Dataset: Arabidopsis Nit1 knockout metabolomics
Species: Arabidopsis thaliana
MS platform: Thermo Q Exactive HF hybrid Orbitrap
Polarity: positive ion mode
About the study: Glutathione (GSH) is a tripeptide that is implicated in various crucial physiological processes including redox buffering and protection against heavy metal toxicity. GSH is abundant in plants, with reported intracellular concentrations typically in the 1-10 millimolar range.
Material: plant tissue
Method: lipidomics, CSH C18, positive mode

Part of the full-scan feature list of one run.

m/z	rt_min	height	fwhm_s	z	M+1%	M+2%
191.1431	0.45	4.8e6	2	1	11	-
221.0922	0.45	4.2e6	2	1	15	-
239.0916	0.45	4.1e6	2	1	11	-
209.1538	0.45	4.1e6	2	1	12	-
335.1604	0.45	4.0e6	2	1	15	-
371.2067	0.45	3.3e6	2	1	21	-
387.2017	0.45	3.2e6	2	-	-	-
404.1920	0.45	3.1e6	2	1	17	-
409.1836	0.45	2.9e6	3	1	22	-
133.1012	0.45	2.7e6	2	-	-	-
229.1548	0.45	2.6e6	2	-	-	-
225.1486	0.45	2.6e6	3	1	18	-
174.0949	0.45	2.6e6	2	-	-	-
406.2077	0.45	2.5e6	2	1	18	-
561.3052	0.45	2.4e6	2	-	-	-
535.1812	0.45	2.2e6	2	1	27	-
172.1332	0.45	2.1e6	2	-	-	-
595.2505	0.45	2.1e6	1	1	20	-
257.1022	0.45	2.1e6	2	-	-	-
137.0962	0.45	2.0e6	2	-	-	-
432.2595	0.45	1.8e6	2	1	26	-
564.2212	0.45	1.7e6	2	1	25	-
218.1211	0.45	1.6e6	2	-	-	-
189.1275	0.45	1.6e6	2	-	-	-
427.1369	0.45	1.6e6	2	-	-	-
373.1162	0.45	1.5e6	2	-	-	-
195.0622	0.45	1.3e6	2	-	-	-
182.0812	0.45	1.3e6	2	-	-	-
321.1447	0.45	1.3e6	2	-	-	-
503.3216	0.45	1.3e6	1	-	-	-
543.3152	0.45	1.3e6	2	-	-	-
380.1921	0.45	1.2e6	2	-	-	-
416.2642	0.45	1.2e6	3	-	-	-
305.1498	0.45	1.1e6	2	-	-	-
323.2584	0.45	1.1e6	1	-	-	-
365.1710	0.45	1.1e6	2	-	-	-
526.2651	0.45	1.0e6	2	1	46	-
369.1909	0.45	9.9e5	2	-	-	-
237.1122	0.45	9.7e5	1	-	-	-
149.0962	0.45	9.3e5	2	-	-	-
147.0442	0.45	9.2e5	2	-	-	-
610.2138	0.45	8.8e5	2	1	33	-
371.1466	0.45	8.0e5	3	-	-	-
180.1019	0.45	7.7e5	2	-	-	-
144.1748	0.45	7.6e5	2	-	-	-
370.1216	0.45	7.6e5	2	-	-	-
135.1169	0.45	7.3e5	2	-	-	-
147.0554	0.45	6.9e5	2	-	-	-
225.1121	0.45	6.9e5	2	-	-	-
167.1068	0.45	6.8e5	3	-	-	-
575.2834	0.45	6.7e5	1	-	-	-
423.1417	0.45	6.2e5	3	-	-	-
563.3203	0.45	6.0e5	1	-	-	-
323.1242	0.45	5.9e5	2	-	-	-
338.1237	0.45	5.8e5	2	-	-	-
151.0755	0.45	5.8e5	2	-	-	-
165.1276	0.45	5.7e5	1	-	-	-
209.1174	0.45	5.5e5	3	-	-	-
137.0599	0.45	5.3e5	2	-	-	-
401.1216	0.45	5.3e5	2	-	-	-
366.2127	0.45	5.3e5	3	-	-	-
393.1894	0.45	5.2e5	1	-	-	-
545.3298	0.45	5.1e5	2	-	-	-
240.0820	0.46	3.3e6	2	-	-	-
133.0761	0.46	2.7e6	2	-	-	-
161.0791	0.46	1.8e6	2	-	-	-
235.1806	0.46	1.1e6	2	-	-	-
813.2593	0.46	1.1e6	2	1	33	-
191.1103	0.46	9.8e5	2	-	-	-
220.1368	0.46	8.8e5	2	-	-	-
183.1016	0.46	7.1e5	2	-	-	-
285.1101	0.46	6.2e5	2	-	-	-
186.1491	0.46	6.2e5	2	-	-	-
557.2728	0.46	5.9e5	1	-	-	-
229.1437	0.46	5.9e5	5	-	-	-
336.1080	0.47	5.6e6	2	1	18	-
179.0348	0.47	5.2e6	2	-	-	-
374.0639	0.47	5.1e6	2	1	20	-
355.0638	0.47	2.8e6	1	-	-	-
381.1659	0.47	2.4e6	2	-	-	-
247.1839	0.47	2.2e6	2	-	-	-
353.1345	0.47	1.5e6	2	-	-	-
182.0271	0.47	1.1e6	2	-	-	-
289.2308	0.47	1.0e6	2	-	-	-
138.1278	0.47	1.0e6	1	-	-	-
144.0479	0.47	8.1e5	2	-	-	-
224.1082	0.47	5.6e5	2	-	-	-
258.1338	0.47	5.2e6	2	1	15	-
279.0631	0.47	3.2e6	2	1	14	-
286.1651	0.47	1.6e6	2	-	-	-
200.0176	0.47	1.1e6	2	-	-	-
147.0918	0.47	9.7e5	2	-	-	-
265.1411	0.47	5.5e5	2	-	-	-
235.1477	0.47	5.5e5	2	-	-	-
212.1648	0.48	2.4e6	2	-	-	-
239.1280	0.48	2.0e6	2	1	7	-
230.1753	0.48	1.7e6	2	-	-	-
212.0919	0.48	1.5e6	2	-	-	-
251.1855	0.48	1.2e6	2	-	-	-
179.1067	0.48	1.2e6	2	-	-	-
230.0072	0.48	1.1e6	2	-	-	-
193.0504	0.48	1.0e6	2	-	-	-
277.0839	0.48	9.8e5	2	-	-	-
284.1857	0.48	9.2e5	2	-	-	-
144.9823	0.48	7.7e5	6	-	-	-
256.1543	0.48	7.7e5	2	-	-	-
235.0733	0.48	5.8e5	2	-	-	-
214.1440	0.48	5.2e5	2	-	-	-
237.1092	0.48	4.0e6	2	-	-	-
128.0529	0.48	3.4e6	2	-	-	-
242.1752	0.48	3.3e6	2	1	15	-
200.1646	0.48	1.6e6	2	1	11	-
236.1130	0.48	1.4e6	2	-	-	-
423.2028	0.48	1.1e6	1	-	-	-
217.1071	0.48	1.0e6	2	-	-	-
447.1766	0.48	8.6e5	2	-	-	-
133.0682	0.48	6.4e5	2	-	-	-
152.0707	0.48	6.3e5	3	-	-	-
216.1958	0.49	4.3e6	2	1	16	-
209.2014	0.49	3.2e6	2	-	-	-
198.1490	0.49	8.2e5	3	-	-	-
261.2538	0.49	7.0e5	1	-	-	-
254.1520	0.49	5.7e5	1	-	-	-
183.0782	0.50	1.2e6	2	-	-	-
168.1020	0.50	8.7e5	2	-	-	-
181.1223	0.50	7.6e5	4	-	-	-
407.2082	0.50	6.5e5	1	-	-	-
289.2487	0.50	4.2e6	2	1	16	-
163.1329	0.50	2.4e6	6	1	9	-
282.1468	0.50	2.1e6	2	-	-	-
207.1592	0.50	2.0e6	2	-	-	-
266.1728	0.50	1.4e6	2	-	-	-
236.1316	0.50	9.9e5	2	-	-	-
280.2273	0.50	6.6e5	2	-	-	-
251.1248	0.51	1.5e6	2	-	-	-
214.1797	0.51	7.8e5	3	1	22	-
154.1227	0.51	6.0e5	2	-	-	-
246.1702	0.51	5.2e5	2	-	-	-
243.2069	0.52	1.0e6	2	-	-	-
227.1278	0.52	9.6e5	2	-	-	-
298.1781	0.52	5.2e5	2	-	-	-
230.2116	0.53	2.5e6	2	1	14	-
214.1013	0.53	9.1e5	10	-	-	-
265.1405	0.53	4.1e6	2	1	11	-
158.0965	0.53	1.9e6	2	-	-	-
225.1962	0.53	1.8e6	2	-	-	-
307.1876	0.53	1.1e6	2	-	-	-
156.0843	0.53	8.3e5	2	-	-	-
258.0386	0.53	7.5e5	2	-	-	-
242.0645	0.53	5.9e5	2	-	-	-
665.4053	0.54	9.5e5	2	1	45	-
256.1698	0.55	2.3e6	2	1	20	-
273.2538	0.56	5.6e6	3	1	17	-
250.1779	0.56	3.8e6	3	1	14	-
266.1518	0.56	2.9e6	3	1	14	8
292.2636	0.56	2.7e6	2	1	19	-
193.1588	0.56	1.1e6	3	1	16	-
211.1695	0.56	1.1e6	3	1	14	-
175.1482	0.56	6.6e5	3	1	10	-
187.1264	0.57	1.2e6	2	-	-	-
340.2484	0.57	1.2e6	3	1	21	-
256.0801	0.58	4.2e6	2	1	10	-
272.0541	0.58	2.8e6	2	-	-	-
170.0999	0.58	2.2e6	2	-	-	-
163.1329	0.58	1.4e6	14	-	-	-
278.1357	0.58	9.6e5	2	-	-	-
321.2030	0.59	4.1e6	2	1	18	10
335.2188	0.59	9.7e5	2	-	-	-
279.0936	0.59	2.8e6	2	1	20	-
291.1956	0.59	1.1e6	2	1	18	-
272.2221	0.59	9.3e5	1	-	-	-
237.0692	0.59	7.3e5	1	-	-	-
305.2111	0.59	5.3e5	2	-	-	-
181.1223	0.60	1.1e6	3	-	-	-
141.0005	0.61	2.9e6	13	-	-	-
192.1383	0.61	8.2e5	2	1	15	-
367.2747	0.61	6.0e5	2	-	-	-
229.0685	0.62	6.4e5	2	-	-	-
248.1140	0.64	9.1e5	2	-	-	-
160.0758	0.64	6.7e5	3	1	14	-
323.2220	0.64	5.7e5	2	-	-	-
340.2486	0.65	4.0e6	2	1	23	-
225.1963	0.65	3.9e6	2	1	14	-
368.2799	0.65	2.3e6	2	1	20	-
275.2008	0.65	2.1e6	2	-	-	-
327.0083	0.65	1.4e6	2	-	-	-
329.0053	0.65	1.4e6	2	-	-	-
257.1902	0.65	1.1e6	2	1	24	-
345.2040	0.65	9.8e5	2	1	19	-
158.1540	0.65	6.2e5	2	-	-	-
361.1779	0.65	5.8e5	3	-	-	-
1049.0758	0.66	4.4e6	2	2	118	-
1049.8275	0.66	3.6e6	3	1	7	-
1048.8256	0.66	2.0e6	3	-	-	-
1052.8298	0.67	9.1e5	3	2	73	-
1052.5793	0.67	6.1e5	3	2	112	-
271.1695	0.68	1.5e6	2	1	21	-
453.1677	0.69	1.5e6	2	-	-	-
502.3164	0.69	1.2e6	2	-	-	-
437.1937	0.69	1.2e6	2	-	-	-
271.1443	0.69	1.0e6	2	1	16	-
281.1385	0.69	6.4e5	2	-	-	-
459.2491	0.69	6.0e5	2	-	-	-
172.1697	0.70	1.1e6	2	-	-	-
149.0235	0.70	2.8e6	13	-	-	-
256.2273	0.70	1.1e6	4	1	15	-
209.1539	0.71	8.6e5	2	-	-	-
363.2621	0.73	1.4e6	1	-	-	-
428.3849	0.73	1.3e6	1	-	-	-
343.2269	0.73	6.5e5	3	1	23	-
141.0005	0.73	2.3e6	3	-	-	-
214.2522	0.74	2.3e6	2	-	-	-
378.2906	0.75	2.0e6	1	-	-	-
372.2747	0.75	1.3e6	2	-	-	-
504.3170	0.75	8.2e5	2	-	-	-
277.1801	0.75	7.5e5	1	-	-	-
227.2007	0.75	6.2e5	2	-	-	-
348.3264	0.76	2.2e6	1	-	-	-
360.3111	0.76	1.4e6	2	-	-	-
191.1795	0.76	1.3e6	2	-	-	-
213.1491	0.76	9.2e5	1	-	-	-
181.1224	0.76	8.3e5	2	1	9	-
135.1169	0.76	5.7e5	2	-	-	-
301.2164	0.76	5.5e5	1	-	-	-
276.1990	0.76	5.4e5	2	-	-	-
233.1120	0.86	5.1e5	10	-	-	-
599.4102	0.88	7.5e5	5	1	50	13
279.1018	0.88	7.0e5	3	1	21	-
518.3248	0.91	7.9e5	7	1	33	8
307.2270	0.92	5.6e5	4	1	23	-
131.1292	0.93	1.5e6	3	-	-	-
287.2007	0.95	5.8e5	3	1	22	-
149.0235	0.96	2.6e6	3	-	-	-
327.2322	0.96	6.3e5	5	1	25	-
466.2130	0.96	5.3e5	3	1	37	-
304.3001	0.98	9.6e5	4	1	26	-
294.2067	1.00	2.2e6	3	1	17	-
322.2379	1.00	6.6e5	3	1	24	-
221.1175	1.00	5.5e5	3	-	-	-
308.2562	1.00	4.1e6	4	1	18	3
268.2637	1.00	3.0e6	4	1	18	-
131.1292	1.00	1.3e6	3	-	-	-
452.3223	1.02	5.0e6	3	1	23	4
267.1858	1.02	2.1e6	7	1	8	-
422.3744	1.03	9.4e5	4	1	31	-
177.0912	1.04	6.6e5	3	1	14	-
267.1726	1.05	1.2e6	3	1	16	-
367.2459	1.05	6.3e5	3	1	22	-
520.3404	1.06	1.9e6	3	1	30	6
383.2585	1.08	9.1e5	3	1	29	-
271.2271	1.08	5.4e5	7	1	22	-
478.2933	1.08	5.1e5	3	1	25	-
599.4102	1.11	2.1e6	5	1	46	-
335.1257	1.11	3.1e6	3	1	20	3
351.0997	1.11	8.0e5	3	1	25	-
318.3005	1.12	1.0e6	4	1	16	-
520.3404	1.14	2.4e6	3	1	26	4
268.1940	1.14	2.3e6	3	-	-	-
184.0997	1.14	8.8e5	2	1	11	-
277.2165	1.15	3.5e6	3	1	20	2
295.2271	1.15	2.1e6	3	1	18	-
340.2849	1.15	1.5e6	3	1	24	-
466.2933	1.15	8.4e5	3	1	24	-
317.2091	1.15	8.1e5	3	1	24	-
347.2197	1.15	5.9e5	3	1	20	-
312.2534	1.15	5.2e5	3	1	14	-
444.3087	1.19	1.3e6	3	1	27	-
397.2931	1.19	1.1e6	6	-	-	-
486.3560	1.19	8.6e5	3	1	25	-
409.2740	1.20	2.7e6	3	1	29	8
131.1292	1.20	7.6e5	4	-	-	-
357.3004	1.20	6.5e5	6	1	19	-
421.2328	1.20	6.5e5	3	1	18	-
317.1152	1.21	1.7e6	3	1	22	7
579.2935	1.21	1.5e6	2	1	33	12
366.2642	1.21	1.3e6	3	1	28	-
674.4402	1.23	1.7e6	3	1	36	7
247.2270	1.23	9.6e5	3	1	14	-
308.2796	1.24	5.4e5	3	-	-	-
141.0005	1.24	3.2e6	31	-	-	-
418.3530	1.26	3.0e6	4	1	24	3
488.2752	1.26	2.6e6	3	1	25	4
355.2846	1.26	1.7e6	4	1	25	-
390.3217	1.26	1.7e6	4	1	25	-
373.2952	1.26	1.4e6	4	1	22	-
510.2573	1.26	1.2e6	4	1	21	-
131.1292	1.26	5.8e5	5	-	-	-
372.3475	1.31	5.8e5	3	1	23	-
502.3168	1.32	3.1e6	3	1	33	6
530.3483	1.32	2.1e6	3	1	32	8
1045.0772	1.32	2.1e6	5	2	111	-
485.2903	1.32	1.6e6	3	1	31	-
1044.8261	1.32	8.5e5	5	-	-	-
1045.3277	1.32	2.7e6	4	2	64	-
141.0006	1.33	2.7e6	4	-	-	-
260.2377	1.33	6.3e5	2	1	23	-
163.1330	1.35	1.4e6	30	-	-	-
496.3404	1.38	3.2e6	3	1	27	4
131.1293	1.40	5.3e5	17	-	-	-
395.2773	1.40	2.6e6	3	1	26	-
409.2741	1.40	1.2e6	4	1	31	-
390.3218	1.41	1.0e6	3	1	22	-
418.3531	1.41	8.0e5	3	1	26	-
454.2934	1.41	5.7e5	3	1	25	-
355.2847	1.41	5.3e5	3	1	23	-
291.2322	1.44	1.1e6	3	1	21	-
141.0006	1.46	3.0e6	28	1	8	-
149.0235	1.47	3.4e6	6	-	-	-
332.3315	1.47	1.8e6	3	1	24	-
349.2529	1.48	5.6e5	3	-	-	-
367.2636	1.49	2.4e6	3	1	24	5
305.2478	1.49	8.2e5	7	1	25	-
300.2900	1.51	6.1e5	3	1	28	-
228.2325	1.51	2.3e6	2	1	14	-
403.2331	1.52	6.9e5	2	1	19	-
261.2428	1.52	5.6e5	2	1	15	5
619.4353	1.52	5.3e5	3	1	39	-
678.4811	1.55	6.0e5	3	1	43	-
510.3560	1.57	3.4e6	3	1	30	5
634.4530	1.57	6.5e5	4	1	36	-
676.4560	1.58	2.1e6	3	1	34	-
149.0235	1.58	4.9e6	5	-	-	-
375.2509	1.58	2.6e6	3	1	23	-
583.4152	1.58	2.4e6	5	1	42	10
502.3743	1.58	1.2e6	3	1	26	-
546.4006	1.58	1.2e6	3	1	28	-
370.2955	1.58	1.2e6	3	1	23	-
458.3480	1.58	1.1e6	3	1	24	-
414.3218	1.58	9.7e5	3	1	23	-
590.4270	1.58	9.6e5	3	1	25	-
326.2693	1.58	6.9e5	3	1	20	-
242.2844	1.59	1.6e6	3	1	17	-
299.2584	1.59	1.3e6	4	1	20	-
784.4767	1.60	6.2e5	3	1	38	-
293.2477	1.61	1.5e6	3	1	19	-
702.4716	1.63	2.7e6	4	1	38	9
375.3220	1.63	1.1e6	2	1	23	-
172.1334	1.63	5.4e5	3	-	-	-
427.2669	1.66	2.1e6	9	1	23	4
422.3115	1.66	1.4e6	8	1	23	-
450.3429	1.66	5.7e5	7	1	31	-
375.2681	1.66	1.6e6	3	1	31	-
537.3557	1.66	6.7e5	3	1	35	-
256.3000	1.66	5.6e5	3	1	18	-
393.2791	1.67	2.6e6	3	1	30	5
532.4003	1.67	2.6e6	3	1	33	7
560.4317	1.67	1.8e6	3	1	37	8
497.3631	1.67	1.5e6	3	1	34	6
419.3313	1.67	5.3e5	3	1	38	-
437.3418	1.68	6.2e5	3	1	35	-
149.0235	1.69	4.1e6	6	-	-	-
370.2955	1.69	3.3e6	3	1	24	3
353.2689	1.69	1.7e6	3	1	23	-
391.2250	1.69	6.5e5	3	1	24	-
398.3268	1.69	6.1e5	3	1	28	-
692.4504	1.70	7.9e5	3	1	41	12
660.4244	1.70	1.9e6	3	1	36	9
127.5864	1.72	8.5e5	3	-	-	-
149.0235	1.73	5.1e6	6	-	-	-
590.2967	1.73	9.4e5	3	1	32	26
600.3261	1.73	6.7e5	3	1	27	-
127.5894	1.73	5.8e5	3	-	-	-
530.3484	1.73	1.2e6	3	1	30	-
485.2904	1.73	1.0e6	3	1	31	4
502.3169	1.73	7.1e5	3	1	37	-
174.1279	1.75	4.3e6	3	1	12	-
214.1020	1.75	9.2e5	34	-	-	-
325.2350	1.75	5.7e5	3	1	17	-
718.4666	1.77	8.8e5	5	1	45	11
427.2670	1.81	1.6e6	2	1	21	-
422.3116	1.81	1.1e6	2	1	23	-
676.4197	1.84	6.9e5	3	1	39	-
401.2842	1.84	6.2e5	3	1	24	-
812.5086	1.86	8.2e5	3	1	51	17
523.2463	1.89	3.2e6	3	1	28	7
337.2013	1.89	1.8e6	3	1	21	-
529.3279	1.89	1.8e6	3	-	-	-
572.3953	1.89	1.7e6	2	1	50	14
666.4351	1.89	1.1e6	3	1	26	4
553.3279	1.89	8.5e5	3	1	41	-
991.5556	1.89	6.6e5	2	1	50	16
125.5766	1.89	6.2e5	3	-	-	-
189.1123	1.89	5.5e5	3	-	-	-
435.2896	1.91	6.2e5	4	-	-	-
770.4611	1.94	6.1e5	3	1	56	-
479.3525	1.96	2.9e6	3	1	37	7
539.3739	1.96	2.2e6	3	1	35	7
419.3313	1.96	1.2e6	3	1	31	-
595.3402	1.96	7.8e5	3	1	44	13
644.4893	1.96	5.3e5	3	1	42	-
798.4927	1.97	5.0e6	3	1	43	11
325.2740	1.97	7.0e5	4	1	20	-
149.0235	1.98	4.6e6	4	-	-	-
485.2904	1.98	4.1e6	3	1	32	6
507.2724	1.98	3.5e6	3	1	31	7
530.3485	1.98	2.7e6	3	1	36	8
523.2464	1.98	5.5e5	3	1	34	-
285.2217	1.99	7.4e5	3	1	24	-
786.4927	2.00	7.4e5	3	1	42	14
439.3576	2.02	2.9e6	3	1	35	6
